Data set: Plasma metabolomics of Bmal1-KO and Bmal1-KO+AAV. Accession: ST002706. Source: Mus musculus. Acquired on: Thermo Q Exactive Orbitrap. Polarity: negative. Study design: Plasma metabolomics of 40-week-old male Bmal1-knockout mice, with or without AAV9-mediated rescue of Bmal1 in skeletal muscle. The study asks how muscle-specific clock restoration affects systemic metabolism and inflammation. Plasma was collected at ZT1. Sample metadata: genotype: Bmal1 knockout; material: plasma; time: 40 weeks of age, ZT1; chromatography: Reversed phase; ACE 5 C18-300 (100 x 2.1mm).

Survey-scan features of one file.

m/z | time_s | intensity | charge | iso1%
480.091 | 62 | 2.8e5 | - | -
608.162 | 62 | 1.7e5 | - | -
290.654 | 62 | 1.6e5 | - | -
86.024 | 62 | 2.0e5 | - | -
914.222 | 62 | 1.5e5 | - | -
88.036 | 62 | 1.4e5 | - | -
79.956 | 62 | 1.4e5 | - | -
163.061 | 63 | 1.8e5 | - | -
88.012 | 63 | 2.9e5 | - | -
86.024 | 63 | 1.7e5 | - | -
140.996 | 63 | 1.1e5 | - | -
561.165 | 63 | 1.7e5 | - | -
349.040 | 63 | 1.2e5 | - | -
936.206 | 63 | 2.5e5 | - | -
248.096 | 63 | 2.5e5 | - | -
347.005 | 63 | 1.1e5 | - | -
488.119 | 63 | 4.7e5 | 1 | 24
269.076 | 63 | 1.9e5 | - | -
144.967 | 63 | 3.5e5 | - | -
411.031 | 64 | 2.2e5 | - | -
629.143 | 64 | 1.5e5 | - | -
640.091 | 64 | 1.2e5 | - | -
154.996 | 64 | 1.8e5 | - | -
159.978 | 64 | 9.6e4 | - | -
105.960 | 64 | 2.6e5 | - | -
272.088 | 64 | 1.5e5 | - | -
348.001 | 64 | 3.1e5 | - | -
112.040 | 64 | 1.7e5 | - | -
190.017 | 64 | 1.1e5 | - | -
205.035 | 64 | 1.1e5 | - | -
174.041 | 64 | 9.3e4 | - | -
199.019 | 65 | 1.8e5 | - | -
189.004 | 65 | 1.5e5 | - | -
709.056 | 65 | 9.8e4 | - | -
197.022 | 65 | 5.1e5 | - | -
146.964 | 65 | 1.1e5 | - | -
231.941 | 65 | 8.6e5 | - | -
201.027 | 65 | 2.3e5 | - | -
158.020 | 65 | 2.0e5 | - | -
233.936 | 65 | 1.1e5 | - | -
